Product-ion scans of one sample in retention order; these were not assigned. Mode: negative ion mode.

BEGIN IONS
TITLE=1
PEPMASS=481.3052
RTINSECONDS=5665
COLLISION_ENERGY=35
255.3057 100
463.3475 9
435.3404 8
225.1334 3
END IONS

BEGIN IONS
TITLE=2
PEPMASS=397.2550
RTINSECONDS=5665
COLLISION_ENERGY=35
343.3271 100
379.3278 65
353.4009 42
351.3563 28
171.0146 22
362.0502 20
303.1605 18
380.0730 18
194.9319 18
307.3046 17
148.9966 15
325.1757 12
327.1253 11
354.0456 11
382.2985 10
251.0690 8
397.2568 7
305.2240 7
295.3439 6
355.3086 6
323.1823 5
333.1945 3
337.2866 3
285.0660 3
193.2000 3
267.2880 2
END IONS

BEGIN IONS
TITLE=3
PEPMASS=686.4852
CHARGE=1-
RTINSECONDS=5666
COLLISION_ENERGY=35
255.2435 100
423.3775 36
667.8145 22
424.3349 19
668.4781 17
429.1946 16
599.1499 14
596.4361 8
602.2337 8
611.8276 7
612.4680 6
642.8885 6
650.4744 5
654.6370 5
630.2167 5
398.2675 4
403.1447 4
553.4615 4
669.5723 4
641.7020 4
515.3313 4
639.9118 4
646.0981 4
299.2179 3
653.2457 3
405.4429 3
657.5467 3
429.8332 3
END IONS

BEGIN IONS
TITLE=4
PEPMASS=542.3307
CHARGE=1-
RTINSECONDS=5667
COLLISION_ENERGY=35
482.4831 100
481.5730 22
524.2798 3
497.3034 2
END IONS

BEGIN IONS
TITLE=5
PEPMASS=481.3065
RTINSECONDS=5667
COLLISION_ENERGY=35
435.3870 100
463.1325 48
437.4895 41
225.0590 35
417.4041 20
243.2239 19
419.4497 19
460.9836 18
383.1511 17
462.0836 15
434.5226 14
281.3116 12
413.2345 12
325.2290 12
299.2785 11
449.4413 11
271.3356 11
453.4000 9
301.0829 9
464.4463 8
425.5040 7
445.2497 6
408.0419 6
401.2396 6
363.1085 6
220.2012 6
375.4337 6
397.2055 6
END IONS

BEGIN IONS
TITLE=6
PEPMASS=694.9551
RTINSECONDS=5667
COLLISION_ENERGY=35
631.0899 100
651.1360 2
648.7548 2
677.1440 2
END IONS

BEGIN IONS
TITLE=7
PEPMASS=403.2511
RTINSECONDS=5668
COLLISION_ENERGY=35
385.1375 100
387.4358 73
359.3447 39
357.3615 14
311.2107 9
367.4380 7
289.0965 6
286.3196 6
385.8022 6
245.0196 5
187.1848 5
345.3881 5
152.9807 4
227.0079 4
148.9282 4
299.3363 4
369.3156 3
366.7703 3
333.1942 3
135.1350 3
398.1080 3
191.2311 3
225.1596 2
340.1736 2
260.0336 2
233.0308 2
END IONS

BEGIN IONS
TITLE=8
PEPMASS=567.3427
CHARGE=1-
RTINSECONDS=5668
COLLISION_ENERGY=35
509.4818 100
508.3464 35
551.1901 8
523.0091 7
530.9019 6
551.8580 4
387.3499 4
467.3229 4
486.8251 3
414.3913 3
555.5126 3
533.3652 3
502.9208 3
495.5692 2
541.7905 2
547.9969 2
END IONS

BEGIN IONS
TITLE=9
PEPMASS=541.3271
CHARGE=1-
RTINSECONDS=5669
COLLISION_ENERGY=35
482.4182 100
481.7416 21
524.0632 3
497.2921 3
496.1700 2
END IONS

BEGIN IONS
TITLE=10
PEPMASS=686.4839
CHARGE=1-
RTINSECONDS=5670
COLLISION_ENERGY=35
279.3255 100
280.3203 41
255.2634 35
256.2522 15
668.3475 12
669.3907 10
424.4526 10
642.4218 10
663.8460 6
650.2632 6
624.3638 5
405.3723 5
356.0904 4
415.1771 4
423.0950 4
640.0975 4
641.4747 3
447.2372 3
388.4633 2
END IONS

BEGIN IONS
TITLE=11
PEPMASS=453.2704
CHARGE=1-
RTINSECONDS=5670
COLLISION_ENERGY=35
408.4439 100
436.1141 7
END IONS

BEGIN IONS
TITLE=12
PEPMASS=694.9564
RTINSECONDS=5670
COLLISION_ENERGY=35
631.1699 100
650.2444 7
647.7087 5
676.5766 4
677.6724 3
685.6192 3
651.7013 3
331.1140 2
END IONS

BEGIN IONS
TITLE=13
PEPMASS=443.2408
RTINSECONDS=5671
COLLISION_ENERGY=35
387.4164 100
425.2706 48
399.3466 40
293.1178 32
389.2901 28
341.3218 14
397.3078 12
337.3173 12
400.3701 10
407.4475 10
193.1430 9
269.3026 9
271.2681 8
277.3412 8
281.1199 8
374.9041 8
238.9887 8
275.3134 7
351.2992 7
401.2603 6
388.3680 6
437.3471 5
343.0305 4
371.0950 4
411.4617 4
209.1717 4
291.2960 3
237.2336 3
END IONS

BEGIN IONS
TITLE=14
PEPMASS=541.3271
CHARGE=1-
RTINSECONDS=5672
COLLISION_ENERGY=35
482.4393 100
481.3265 12
524.5273 2
END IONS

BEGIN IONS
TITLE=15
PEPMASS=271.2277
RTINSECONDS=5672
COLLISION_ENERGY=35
225.1246 100
253.2101 64
227.0955 18
224.2359 10
235.2412 9
169.1238 8
209.0948 7
193.0982 7
226.2676 5
223.1538 5
213.0516 5
229.1296 4
201.1102 3
255.2519 3
217.1929 2
END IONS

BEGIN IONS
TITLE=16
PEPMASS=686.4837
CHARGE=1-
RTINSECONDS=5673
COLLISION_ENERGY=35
279.2520 100
255.1151 41
423.2844 16
424.5113 13
604.7650 12
625.9744 11
669.1415 9
560.6733 7
668.0964 7
669.8914 5
550.2229 4
414.9343 4
542.3519 3
496.2775 3
655.6566 3
430.4136 3
600.3442 3
405.4001 3
602.2393 2
612.2336 2
650.2670 2
514.3759 2
506.5765 2
END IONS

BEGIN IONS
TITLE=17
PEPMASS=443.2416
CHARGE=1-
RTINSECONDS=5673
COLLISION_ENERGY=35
387.3402 100
399.3292 84
425.4333 80
389.1423 67
293.1272 66
407.2243 60
424.6795 54
277.1290 33
409.4525 22
415.4958 20
357.2306 20
355.3869 17
397.1114 17
179.2005 17
309.9507 12
294.2134 12
269.1315 12
335.0529 12
411.2895 11
367.6753 10
371.2238 10
353.2192 10
186.1460 8
188.9913 8
303.7659 7
237.2501 7
309.2413 7
370.1774 7
END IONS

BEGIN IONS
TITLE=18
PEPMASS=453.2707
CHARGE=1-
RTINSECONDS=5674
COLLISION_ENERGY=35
408.2568 100
436.1841 4
END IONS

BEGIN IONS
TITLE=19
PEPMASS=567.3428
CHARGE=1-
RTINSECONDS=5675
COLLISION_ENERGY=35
508.5098 100
507.6127 47
522.0085 6
549.3321 4
282.3250 3
338.9673 2
550.4540 2
END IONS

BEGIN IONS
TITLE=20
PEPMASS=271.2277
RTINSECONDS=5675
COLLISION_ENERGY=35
225.1506 100
253.2057 55
227.1943 20
235.1917 10
211.1550 8
195.0362 6
209.2535 6
242.9949 5
221.0915 5
213.0064 5
201.1705 3
255.0785 3
229.2033 3
198.8967 2
153.0596 2
END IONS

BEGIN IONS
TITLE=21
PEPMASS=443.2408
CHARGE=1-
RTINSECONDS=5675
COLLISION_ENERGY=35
387.4230 100
425.3328 69
389.4713 55
293.0457 37
353.3722 36
397.1402 31
398.4125 30
399.3572 25
407.2270 20
393.1785 19
335.2556 13
277.2185 11
323.9944 11
409.4364 10
428.3104 10
183.1186 10
313.1693 10
294.2814 8
150.1571 7
269.2032 7
413.3188 7
415.3334 7
305.1826 5
165.0322 5
249.1129 5
257.0341 5
219.2380 4
355.0736 4
END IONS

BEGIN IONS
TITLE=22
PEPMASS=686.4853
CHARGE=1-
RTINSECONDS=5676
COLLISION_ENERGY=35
279.3417 100
280.2876 31
668.3390 29
255.3204 26
423.3580 15
640.6592 9
625.3063 7
663.3305 4
650.4021 4
671.6660 4
424.1996 4
601.3030 3
483.1706 3
431.6931 2
653.1464 2
642.6538 2
END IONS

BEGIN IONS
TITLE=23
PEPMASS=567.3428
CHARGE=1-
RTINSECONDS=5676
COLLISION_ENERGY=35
509.4500 100
508.1503 21
507.2895 10
523.3343 8
269.2083 8
551.0958 8
283.1857 6
552.4594 6
551.7963 5
313.3456 4
533.3513 4
465.3698 4
297.3261 3
359.0585 3
538.7151 3
425.4167 3
455.1693 2
405.1890 2
511.3521 2
537.1126 2
342.2282 2
339.2295 2
379.3014 2
489.7541 2
END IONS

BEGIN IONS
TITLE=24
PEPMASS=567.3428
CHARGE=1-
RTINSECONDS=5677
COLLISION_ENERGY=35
507.3380 100
END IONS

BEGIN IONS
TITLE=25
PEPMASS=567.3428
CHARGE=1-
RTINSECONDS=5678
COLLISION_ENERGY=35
508.3574 100
507.2435 18
522.2333 4
549.5652 4
550.5292 3
532.0654 2
END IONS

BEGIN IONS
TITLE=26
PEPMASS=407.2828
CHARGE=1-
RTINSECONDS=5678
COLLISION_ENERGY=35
389.3622 100
343.3569 5
END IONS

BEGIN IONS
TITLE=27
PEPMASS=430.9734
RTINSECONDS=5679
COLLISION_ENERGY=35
413.4315 100
281.0451 58
169.0683 42
387.3666 34
269.2509 29
384.6690 21
386.0758 16
298.6714 15
411.1703 13
391.1306 12
383.2992 11
268.2869 11
394.4651 11
385.3495 10
395.4604 10
295.3054 9
307.2217 9
426.2713 9
225.2556 8
334.3972 8
176.8867 7
147.0675 7
341.2464 7
188.2041 7
231.0255 7
372.7050 6
241.3055 6
320.3263 6
END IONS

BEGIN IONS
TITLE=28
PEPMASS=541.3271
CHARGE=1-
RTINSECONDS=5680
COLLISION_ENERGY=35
481.4368 100
END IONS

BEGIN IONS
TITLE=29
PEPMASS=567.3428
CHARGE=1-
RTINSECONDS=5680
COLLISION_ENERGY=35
507.3546 100
END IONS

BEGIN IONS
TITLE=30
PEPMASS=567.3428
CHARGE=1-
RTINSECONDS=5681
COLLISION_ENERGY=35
508.4932 100
507.5760 22
522.2531 9
282.3459 5
550.1544 3
532.2079 2
END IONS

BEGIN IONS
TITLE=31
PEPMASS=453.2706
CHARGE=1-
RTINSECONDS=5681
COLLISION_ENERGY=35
407.3618 100
435.2011 6
END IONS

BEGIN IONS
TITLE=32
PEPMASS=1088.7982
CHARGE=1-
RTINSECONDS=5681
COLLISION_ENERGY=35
1043.5011 100
836.5098 26
790.1671 19
759.9286 14
843.5739 12
1061.7070 11
719.3918 11
847.2247 10
935.2634 10
827.4397 10
1044.1149 9
1075.8635 7
835.6876 5
705.7771 5
1071.4407 5
481.4565 5
459.2183 5
742.1125 5
740.4319 4
471.0004 3
END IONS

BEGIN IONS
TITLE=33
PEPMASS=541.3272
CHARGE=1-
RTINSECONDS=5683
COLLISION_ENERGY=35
481.3713 100
END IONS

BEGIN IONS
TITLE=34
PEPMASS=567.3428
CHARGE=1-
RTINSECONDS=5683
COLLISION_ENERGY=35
507.3223 100
END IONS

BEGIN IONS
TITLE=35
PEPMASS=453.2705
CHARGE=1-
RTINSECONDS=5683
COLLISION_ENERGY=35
407.3834 100
435.0978 5
END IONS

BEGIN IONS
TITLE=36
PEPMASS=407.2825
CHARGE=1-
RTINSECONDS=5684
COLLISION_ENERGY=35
389.3569 100
343.4212 7
329.4172 3
END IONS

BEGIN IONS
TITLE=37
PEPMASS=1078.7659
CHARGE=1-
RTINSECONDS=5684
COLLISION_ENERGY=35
750.5303 100
749.6202 51
1058.4402 24
748.5964 15
1062.7971 15
866.3960 5
587.1163 4
1024.7423 3
1004.1626 2
995.8208 2
END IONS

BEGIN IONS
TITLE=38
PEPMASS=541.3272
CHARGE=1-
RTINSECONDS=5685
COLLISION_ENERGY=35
481.3708 100
END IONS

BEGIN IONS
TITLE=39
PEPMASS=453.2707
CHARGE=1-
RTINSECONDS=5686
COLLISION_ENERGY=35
407.3361 100
435.2265 5
END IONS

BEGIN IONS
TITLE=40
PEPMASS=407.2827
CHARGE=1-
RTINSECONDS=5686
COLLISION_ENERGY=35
389.3591 100
343.3081 5
END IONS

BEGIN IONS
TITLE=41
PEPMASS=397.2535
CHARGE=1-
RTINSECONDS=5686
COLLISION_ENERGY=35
380.0069 100
343.3159 84
353.4078 61
325.3924 57
379.1323 47
351.0202 25
311.2061 22
368.8320 20
377.3862 18
243.0670 14
211.2614 13
313.0048 12
359.1060 10
143.0080 9
362.0663 7
354.2109 7
131.1191 6
217.2096 6
351.7637 6
319.6762 5
249.1234 5
294.7352 5
151.0755 5
255.2672 4
311.9284 4
259.2718 4
331.0635 3
215.1676 3
END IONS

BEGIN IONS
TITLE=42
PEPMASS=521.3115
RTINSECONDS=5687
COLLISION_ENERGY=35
447.3228 100
429.4258 83
361.3932 15
503.5043 11
175.1023 6
467.4066 4
502.5526 4
487.2648 4
477.5207 4
504.4625 3
506.4586 3
505.4417 2
281.3494 2
END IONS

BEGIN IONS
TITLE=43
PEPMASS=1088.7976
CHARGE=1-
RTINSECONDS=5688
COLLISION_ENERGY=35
1043.6978 100
1044.5930 71
759.4247 42
760.4517 22
712.2561 14
758.1481 11
1072.6493 10
713.9124 8
790.8535 8
741.8455 7
1075.5392 6
714.7679 6
1023.9337 6
1030.6592 5
1023.2571 5
1045.8091 5
1015.5898 3
492.1539 3
405.0823 3
793.6168 3
917.5267 2
1052.6692 2
822.5784 2
END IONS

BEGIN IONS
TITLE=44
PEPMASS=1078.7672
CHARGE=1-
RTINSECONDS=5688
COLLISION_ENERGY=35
750.6879 100
749.7584 59
748.7313 34
1062.3804 4
596.4241 3
945.7151 3
734.2089 2
END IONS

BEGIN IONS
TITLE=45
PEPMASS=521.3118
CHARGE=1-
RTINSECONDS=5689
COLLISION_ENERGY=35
447.4205 100
429.4168 62
361.4044 14
503.4560 5
175.0761 5
487.3439 4
505.5306 4
477.4044 3
515.4587 2
END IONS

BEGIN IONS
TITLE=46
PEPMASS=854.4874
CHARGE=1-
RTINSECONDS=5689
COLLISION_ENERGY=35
808.4594 100
809.5916 94
524.2965 17
758.5385 13
478.2567 11
525.3571 6
759.6294 6
810.7380 5
818.5622 4
849.8251 4
811.6618 4
699.4315 3
836.9843 3
816.2953 3
523.4932 3
838.0840 3
498.3165 3
480.3469 3
779.3221 3
777.6111 2
659.3640 2
479.1101 2
506.3354 2
826.6351 2
END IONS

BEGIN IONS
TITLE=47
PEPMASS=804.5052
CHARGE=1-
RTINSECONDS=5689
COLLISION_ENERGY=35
760.6216 100
759.6934 64
788.6270 16
758.6394 7
762.7172 5
761.6603 4
789.6767 4
638.2221 3
714.3869 3
778.4280 3
END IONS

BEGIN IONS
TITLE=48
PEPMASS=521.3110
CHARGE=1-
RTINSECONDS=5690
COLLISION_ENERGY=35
447.3396 100
429.3815 62
361.3989 12
175.0574 6
503.5347 4
502.3275 3
487.2451 3
475.1660 2
END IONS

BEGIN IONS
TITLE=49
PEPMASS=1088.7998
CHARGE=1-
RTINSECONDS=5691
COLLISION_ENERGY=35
1044.8579 100
1043.8876 47
1074.0198 34
760.2892 30
758.6692 29
790.7067 28
1072.6742 27
1084.7941 19
1046.4805 17
1081.6036 14
992.6941 12
568.4132 9
1055.1692 9
713.5525 9
488.5756 8
442.3228 7
552.2325 7
728.6155 7
556.3761 6
448.4624 6
567.5573 6
492.3134 5
990.1748 5
778.0973 4
576.0627 4
665.1915 3
1026.2632 3
837.0840 3
END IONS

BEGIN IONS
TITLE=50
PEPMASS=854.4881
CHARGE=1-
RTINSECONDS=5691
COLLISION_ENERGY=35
808.4307 100
809.4102 100
524.2150 30
478.1772 16
758.5515 13
837.5723 9
479.3116 7
810.0229 4
525.1652 4
811.5832 3
741.6198 3
440.9420 3
712.6014 3
816.4160 3
819.6225 3
709.5325 3
608.4021 3
841.5534 3
846.0920 2
759.6846 2
721.4758 2
653.7653 2
765.5595 2
586.0877 2
790.8661 2
538.4147 2
END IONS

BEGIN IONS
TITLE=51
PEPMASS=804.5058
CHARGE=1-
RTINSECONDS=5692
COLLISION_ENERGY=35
760.4792 100
788.5309 30
759.4736 23
714.5876 6
778.4541 5
789.6778 5
747.7001 2
758.5816 2
428.7117 2
514.1471 2
END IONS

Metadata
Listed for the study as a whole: Petroselinum crispum, blank sample
Instrument: LTQ-FT (Thermo Fisher Scientific)
Sample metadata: cultivar: Paramount; treatment: cultivation shelf grown, 15N labeled; organism: Petroselinum crispum; tissue: root
Data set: LC-MS analysis of parsley
Repository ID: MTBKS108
